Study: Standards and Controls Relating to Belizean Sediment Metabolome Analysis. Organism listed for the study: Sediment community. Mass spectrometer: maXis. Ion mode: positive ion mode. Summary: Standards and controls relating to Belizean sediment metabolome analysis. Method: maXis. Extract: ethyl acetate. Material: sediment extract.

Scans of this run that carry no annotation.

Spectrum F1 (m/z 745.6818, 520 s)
m/z 745.6813:1000|133.1113:481|89.0763:420|177.1465:341|243.2798:245|287.3152:223|221.1809:139|265.2186:97|85.1168:85|117.1131:73|199.2451:70|591.4788:65|309.2538:61|353.2856:57|87.0600:55|288.3177:45|441.3591:39|592.4833:38|161.1473:37|397.3268:35|701.6469:35|331.3491:34|131.0942:33|375.3835:33|244.2807:33|178.1505:29|99.1356:29|113.1541:29|283.2275:28|525.5052:25|529.4330:25|613.5806:25|327.2628:23|485.3917:23|481.4688:22|175.1333:21

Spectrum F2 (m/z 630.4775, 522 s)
m/z 630.4781:1000|133.0843:275|89.0578:233|613.4526:188|627.4683:167|177.1107:121|628.4684:67|614.4618:62|85.0997:49|459.2780:46|99.1146:31|221.1354:30|257.2438:22|199.2025:20|155.1771:20|309.1902:20|301.2707:19|117.0896:18|243.2284:17|169.1940:17|111.1146:16|113.1306:16|87.0414:14|615.4649:14|569.4233:14|460.2764:13|265.1631:13|213.2181:13|97.0988:12|287.2545:12|327.1974:12|179.1279:12|134.0887:11|83.0843:10|481.3719:9|90.0624:8

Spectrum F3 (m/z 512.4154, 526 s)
m/z 512.4156:1000|495.3889:746|133.0845:283|89.0581:238|496.3912:168|177.1112:143|327.2008:98|85.0994:49|221.1348:39|257.2474:38|509.4046:34|497.3901:33|99.1145:30|113.1324:27|169.1949:23|178.1149:22|328.2027:19|301.2761:18|213.2297:17|90.0609:16|265.1654:16

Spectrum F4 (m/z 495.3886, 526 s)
m/z 495.3893:1000|133.0843:468|327.2000:382|89.0578:326|177.1103:240|481.3731:180|301.2726:107|85.0992:107|221.1380:101|169.1934:99|257.2453:61|134.0882:53|113.1309:50|451.3598:45|213.2214:40|328.2086:38|265.1674:34|99.1154:33|283.1750:29|111.1149:27|117.0880:25|309.1871:25|90.0623:24|127.1474:22|87.0428:21|407.3374:20|302.2791:19|239.1480:19|195.1272:16|161.1196:15|170.1968:15|117.0522:15|406.2510:15|175.0955:15|103.0727:13|155.1796:13

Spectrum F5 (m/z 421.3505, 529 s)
m/z 421.3504:1000|239.1482:583|419.2754:293|133.0842:279|407.3352:272|89.0571:201|177.1102:137|85.0998:130|127.1461:67|99.1139:65|419.3380:62|240.1515:47|113.1294:39|271.2664:30|195.1237:27|125.1296:23|97.1001:22|134.0863:18|107.0698:18|335.2813:16|221.1357:15|95.0829:15|408.3401:14|151.0959:14|111.1130:13|227.2361:12|183.2094:12

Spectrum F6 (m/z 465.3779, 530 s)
m/z 465.3774:1000|463.3025:520|283.1754:469|133.0843:361|89.0580:329|177.1102:192|85.0991:120|451.3621:115|221.1365:81|99.1155:79|284.1772:66|315.2858:59|117.0521:35|127.1461:33|265.1630:31|113.1301:29|134.0874:26|239.1471:26|183.2102:26|452.3654:22|101.0565:21|195.1181:20|178.1173:19|87.0402:19|377.3279:17|155.0973:17|271.2626:16|166.0913:16|221.1031:15|175.0995:15|227.2349:15|257.2499:14|285.1749:14|111.1169:14|117.0904:14|421.3433:12

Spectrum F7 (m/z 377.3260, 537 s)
m/z 377.3261:1000|195.1216:564|133.0844:157|89.0579:149|85.0999:97|177.1115:73|99.1154:63|113.1312:58|196.1246:48|127.1460:42|107.0694:14|271.2620:14|151.0957:13|183.2105:12

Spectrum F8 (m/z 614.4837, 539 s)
m/z 614.4835:1000|597.4572:242|133.0847:117|89.0575:114|177.1103:66|598.4600:63|85.0993:27|415.2552:24|113.1312:15|599.4623:15|221.1382:15|117.0899:12|90.0607:11|99.1157:10|134.0876:8|315.2859:8|271.2593:8|265.1646:8|127.1449:8|553.4285:7|309.1870:7|362.2261:6|183.2113:5|416.2592:5

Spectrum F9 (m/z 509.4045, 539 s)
m/z 509.4047:1000|133.0843:337|327.2009:336|89.0580:224|177.1107:206|85.0997:84|221.1373:84|315.2885:77|271.2615:62|113.1307:57|99.1147:47|283.1749:42|328.2029:41|265.1623:32|127.1465:30|183.2102:28|421.3514:27|239.1485:25|227.2367:24|134.0886:20|465.3750:19|178.1135:19|309.1910:18|316.2929:18|117.0884:18|111.1167:11|125.1313:11|195.1229:10|90.0614:9|97.1005:9|161.1165:8|87.0429:8|222.1397:8|272.2659:7|329.2068:7|131.0689:7

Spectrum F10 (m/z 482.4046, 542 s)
m/z 465.3776:1000|482.4050:762|89.0579:196|466.3806:193|133.0847:190|283.1740:147|177.1116:109|85.0998:45|113.1308:32|467.3826:29|99.1154:23|221.1378:23|127.1462:21|271.2636:21|315.2867:20

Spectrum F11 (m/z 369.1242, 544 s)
m/z 369.1240:1000|166.0754:107|165.0677:89|261.0656:58|279.0765:46|243.0552:43|181.0996:24|256.1244:18|179.0844:14|167.0778:14|196.0846:12|262.0702:9|91.0522:9|195.0777:8|189.0305:8|255.1217:7|180.0961:7|241.0993:6|311.1994:6|280.0795:6|367.2605:6

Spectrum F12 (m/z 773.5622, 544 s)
m/z 773.5620:1000|133.0831:480|89.0580:397|177.1104:220|315.2879:172|271.2629:127|221.1364:108|265.1642:99|117.0889:90|85.0993:85|591.3630:84|309.1903:76|353.2160:73|99.1150:59|113.1299:54|397.2425:53|127.1463:48|87.0421:47|175.0962:47|161.1177:42|183.2108:42|441.2667:39|592.3661:34|227.2362:29|266.1702:27|641.4789:27|316.2908:27|131.0683:26|403.3432:25|729.5359:25|529.3109:24|503.3041:23|111.1141:23|125.1306:23|205.1404:23|272.2661:22

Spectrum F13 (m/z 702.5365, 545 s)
m/z 702.5360:1000|685.5127:111|89.0581:103|133.0842:100|369.1260:57|686.5105:56|177.1102:55|333.3015:27|85.0990:23|87.0426:22|687.5160:17|221.1368:15|134.0865:13|99.1175:12|131.0678:11|370.1277:11|113.1304:10|125.1321:8|183.2102:8|271.2631:7|397.2425:7|641.4824:7|503.3038:7|371.1256:6|315.2856:6|175.0961:6|265.1637:5|161.1170:5|227.2388:5|127.1455:5|309.1892:5

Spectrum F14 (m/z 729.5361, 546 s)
m/z 729.5352:1000|133.0846:421|177.1112:315|89.0582:270|221.1381:147|315.2873:123|265.1645:115|271.2606:101|547.3301:92|113.1303:68|309.1904:66|353.2164:66|117.0893:65|183.2082:54|99.1160:51|127.1457:46|85.0994:40|548.3331:38|355.2794:36|283.1748:36|131.0680:34|441.2684:34|178.1126:33|227.2350:32|161.1170:31|485.2907:28|222.1403:28|134.0899:27|239.1529:27|397.2392:27|175.0936:26|503.3043:25|359.3162:24|316.2921:24|685.5080:23|371.2273:23

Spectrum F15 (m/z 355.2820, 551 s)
m/z 355.2816:1000|353.2107:161|209.0916:17|339.1726:13|119.0825:12|133.0736:10|324.1826:10|296.2592:10|121.1012:9|203.1087:9|293.2017:9|106.0383:9|207.1146:8|157.0862:8|331.2961:8|185.0253:8|130.0670:7|187.0709:7|106.0703:7|176.0844:7|227.0974:7|275.1623:7|199.1097:7|223.1169:7|93.0753:6|183.1038:6|339.2942:6|107.0872:6|145.0650:6|185.0990:6|296.1658:6|213.0536:6|224.1116:6|237.1215:6|282.2765:6|314.1633:6

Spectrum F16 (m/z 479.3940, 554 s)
m/z 465.3793:1000|479.3948:851|133.0844:573|89.0581:444|283.1742:431|466.3813:215|177.1119:210|85.0985:129|127.1461:58|221.1375:53|265.1649:52|99.1163:45|195.1204:42|284.1834:41|113.1313:41|115.0746:40|329.3050:37|239.1459:35|285.2800:35|435.3623:32|311.1948:30|141.1636:28|177.0895:27|83.0812:25|271.2621:25|97.0988:24|272.2675:24|107.0687:21|465.3127:21

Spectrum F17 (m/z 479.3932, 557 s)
m/z 479.3939:1000|283.1742:416|133.0843:351|89.0581:344|465.3790:252|177.1117:179|113.1304:109|85.0995:88|329.3014:75|221.1399:59|367.2613:48|127.1484:45|466.3846:41|265.1596:39|117.0512:39|311.1985:38|477.3127:35|239.1472:31|284.1789:29|99.1154:26|285.2836:25|241.2527:25|195.1222:24|285.1801:19|141.1625:18|243.2345:17|146.0926:16|393.3179:16|435.3718:15|86.1032:14|283.1053:14|111.1147:13|384.2339:13|222.1431:12|305.7452:12|286.2725:12

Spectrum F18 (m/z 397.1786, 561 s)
m/z 131.0475:1000|275.1416:763|276.1448:124|132.0505:92|365.2464:52|395.2394:33|366.2574:24|117.0516:22

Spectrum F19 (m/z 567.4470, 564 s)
m/z 567.4473:1000|89.0583:442|133.0846:419|177.1116:342|371.2272:326|221.1402:144|85.0984:135|99.1151:95|329.3045:95|87.0421:80|241.2487:69|177.0861:65|565.3403:57|309.1892:55|565.3005:55|372.2312:55|327.2008:53|265.1672:49|285.2794:43|117.0897:40|207.0990:40|479.4095:39|134.0892:37|214.1165:36|127.1447:35|523.4246:34|283.1737:34|112.0718:33|283.1508:31|125.1316:29|175.0949:28|371.2757:28|417.3590:28|197.2276:27|367.2772:25|113.1389:25

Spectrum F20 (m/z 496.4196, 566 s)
m/z 479.3928:1000|496.4210:787|89.0581:285|133.0845:267|480.4019:241|283.1761:217|87.0422:96|85.0991:73|365.2464:69|177.1151:68|481.3977:68|113.1280:41|239.1480:36|221.1300:33|111.0712:32|284.1771:31|486.3264:31|494.3060:31|395.2230:31|311.2025:28|99.1150:27|207.1008:27|371.2238:27|366.2684:25|127.1496:24|384.7184:24|357.2463:21

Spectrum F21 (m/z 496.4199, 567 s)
m/z 479.3947:1000|496.4201:668|133.0838:244|283.1775:209|480.3950:203|177.1105:164|85.0992:123|89.0579:88|113.1294:66|87.0437:48|365.2478:47|481.3689:43|435.3618:42|177.0865:37|239.1440:37|285.2741:37|494.3141:36|199.1252:34|174.0994:33|127.1446:32|329.3065:29|196.1269:26|203.1740:25|90.0639:23|189.0894:23|406.2589:23|175.0902:22|173.0772:21|252.1493:21|452.2711:21|178.1191:21

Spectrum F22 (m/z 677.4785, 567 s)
m/z 677.4789:1000|87.0415:43|674.5199:40|89.0561:19|177.1136:16|291.2339:16|133.0838:15|247.2012:14|88.0465:10|131.0693:9|207.1004:8|221.1299:8|675.5269:8|209.1074:7|219.1168:6|292.2304:6|571.3031:6|85.0996:6|273.2242:6|177.0827:6|657.4810:6|657.5078:6|386.1828:5|594.4001:5|673.5417:5|659.4816:5|675.2442:5|197.0759:5|375.1645:5|534.2801:5

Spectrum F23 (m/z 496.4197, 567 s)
m/z 479.3936:1000|496.4202:994|480.3937:229|283.1734:170|133.0841:162|89.0581:159|177.1095:90|87.0420:73|481.3934:58|85.0996:45|481.3629:38|178.1176:32|493.2916:28|239.1477:27|265.1682:26|277.1464:25|141.1597:24|494.2996:24|99.1138:22|113.1247:21|494.8314:21|305.1340:20|366.2577:20

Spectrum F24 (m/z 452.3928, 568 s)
m/z 435.3670:1000|452.3889:302|436.3699:204|89.0585:173|133.0834:167|239.1465:127|177.1098:72|232.1337:48|87.0421:44|99.1135:41|450.2679:41|151.1019:41|221.1375:40|283.1765:40|155.0974:38|191.1010:38|413.2109:37|85.0986:35|120.0834:34|147.1189:32|210.1055:32|199.1335:30|203.1524:28|185.0943:26|222.1470:26|442.7998:26|373.2571:25|113.1307:24|165.0874:24|242.1373:24|438.3547:24|253.1513:23|378.9965:23|437.3743:23|100.1211:22|119.0813:22

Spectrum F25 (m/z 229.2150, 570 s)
m/z 229.2140:1000|117.0903:123|121.0900:123|177.9538:90|215.2109:73|103.0734:61|215.1389:51|145.1208:48|159.0135:48|159.1351:48|79.0522:46|211.1678:46|139.1048:44|84.0885:39|218.1136:34

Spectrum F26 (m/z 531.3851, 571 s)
m/z 531.3864:1000|149.0583:123|133.0854:37|528.4091:28|529.3683:24|265.1597:17|87.0423:14|281.1499:13|511.4110:13|367.2624:12|365.2478:11|415.2975:11|511.3777:11|89.0573:11|359.2080:11|117.0847:11|293.2312:11|475.8233:11|411.1949:10|150.0599:10|339.2016:9|131.0468:9|146.0880:9|485.2791:9|529.3258:9|409.2149:9|379.3156:8|223.1084:8|443.2109:8|155.0811:8|303.1107:8|461.2194:8|513.3492:8|176.1304:8|368.2614:8|85.0971:8

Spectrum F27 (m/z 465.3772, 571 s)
m/z 225.0410:1000|223.0617:922|299.0629:827|297.0801:460|226.0457:427|224.0625:342|300.0636:322|207.0298:316|465.3740:277|133.0838:276|371.1028:223|281.0475:213|301.0585:199|355.0653:190|267.0024:177|169.1952:173|85.0995:150|282.0500:147|89.0566:141|298.0848:137|177.1121:135|283.1730:133|239.1495:128|227.2331:126|167.0514:124|99.1155:123|221.1391:113|285.0023:97|356.0643:96|149.0417:94|227.0409:94|271.2628:92|279.1759:82|372.0992:82|283.0265:80|209.0076:77

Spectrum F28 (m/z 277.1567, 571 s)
m/z 133.0636:1000|277.1571:317|263.2402:100|134.0665:86|245.2220:76|131.0474:57|95.0831:50|275.1530:44|83.0825:39|109.1008:38|126.0902:28|248.9873:27|181.1585:25|125.0508:23|163.1447:23|179.1745:23|129.0738:22|135.0694:22|158.0731:21|107.9665:20|111.1124:20|114.0897:20|149.0194:20

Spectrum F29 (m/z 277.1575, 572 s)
m/z 133.0629:1000|277.1568:376|131.0481:73|263.2338:68|134.0673:55|114.0924:32|83.0863:24|132.0504:22|123.1185:21

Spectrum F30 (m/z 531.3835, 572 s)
m/z 531.3861:1000|149.0582:153|484.2495:22|133.0824:20|89.0566:19|87.0436:16|529.3978:15|175.1299:15|311.2005:15|177.0856:14|283.1540:14|529.3781:12|155.0941:12|168.1040:11|528.4244:11|146.0930:11|207.0968:11|489.3123:11|528.8173:11|362.2010:10|124.0794:10|443.1972:10|528.3165:10|117.0899:10|512.4161:10|275.1419:9|528.4062:9|155.1772:9|243.1497:9|105.0308:8|150.0615:8|335.1554:8|522.3614:8|99.1178:7|155.0701:7|161.1136:7

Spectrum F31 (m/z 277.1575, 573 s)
m/z 133.0634:1000|277.1586:538|131.0470:438|263.2352:113|134.0665:97|245.2252:55|132.0492:38|156.1362:31|149.1321:25|165.1622:22

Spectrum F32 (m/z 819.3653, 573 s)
m/z 421.1761:1000|422.1804:298|277.1573:125|133.0626:96|131.0486:89|423.1839:49|278.1593:41

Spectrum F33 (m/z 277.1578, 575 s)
m/z 131.0474:1000|277.1578:829|133.0629:615|134.0678:90|132.0513:84|263.2398:41

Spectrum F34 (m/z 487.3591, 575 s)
m/z 487.3588:1000|149.0584:220|87.0443:73|177.0919:54|485.3392:34|105.0288:33|133.0839:32|131.0463:30|249.1170:29|89.0583:28|166.0905:26|175.0770:25|397.2272:25|253.1369:23|133.0988:21|150.0558:21|195.0629:20|485.2206:20|149.1269:19|80.0514:18|203.0633:17|467.3367:17|340.9859:16|484.3129:16|354.3535:15|118.0666:15|145.1095:15|485.7885:15|384.7148:14|433.8086:14|214.0881:13|337.1959:13|344.1612:13|426.2731:13|469.3182:13|147.1199:13

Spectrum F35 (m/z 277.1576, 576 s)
m/z 131.0474:1000|133.0634:759|277.1587:693|132.0524:62|263.2394:41|134.0695:32|120.0850:29|259.1498:23

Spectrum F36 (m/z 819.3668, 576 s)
m/z 421.1765:1000|422.1791:303|277.1564:100|131.0448:62|423.1837:46|278.1612:41|133.0635:34|87.0423:22|439.1892:22

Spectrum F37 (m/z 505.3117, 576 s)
m/z 505.3137:1000|502.3794:166|503.3559:125|89.0577:37|207.0960:20|311.1994:19|177.0868:17|419.2052:14|400.2539:12|134.0623:11|186.0486:10|309.1679:10|125.0975:10|262.1096:9|442.3354:9|102.0651:9|137.0556:9|273.2312:9|303.2013:9|434.2889:9|461.2209:9|203.1318:9|256.1078:9|503.2888:9|209.1181:8|395.2260:8|229.2180:8|237.1274:8|381.1762:8|385.2448:8|93.0696:8|109.0641:8|120.0860:8|144.0712:8|425.1442:8|435.2188:8

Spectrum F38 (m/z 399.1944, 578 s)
m/z 131.0474:1000|277.1572:875|133.0628:217|278.1616:164|132.0491:75|355.1045:22|397.1614:22|366.2493:21

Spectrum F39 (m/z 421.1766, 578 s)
m/z 421.1766:1000|131.0465:238|405.3574:167|370.2312:151|133.0851:99|277.1561:97|89.0572:75|177.0883:60|83.0842:51|359.2416:39|278.1603:37|299.1403:36|239.1472:34|289.1637:34|236.1344:31|419.2480:30|357.2598:29|406.3565:29|139.1444:28|366.3499:27|389.6792:27|109.1018:27|225.1113:27|111.1099:26|283.2101:26|367.7528:26|99.1191:25|273.2328:25|393.2434:25|217.1042:24|149.0573:23|191.0875:23|255.1319:23|283.1581:23|368.2387:23|153.0818:22

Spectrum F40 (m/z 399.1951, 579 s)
m/z 131.0478:1000|277.1572:759|133.0631:258|278.1603:149|132.0504:70|397.1532:46|119.0845:40|355.1052:36|366.2513:35|397.2566:32|253.1497:28|379.2154:27|89.0573:26|177.0903:26|341.1713:24|325.1750:23|353.2068:23|175.1128:20
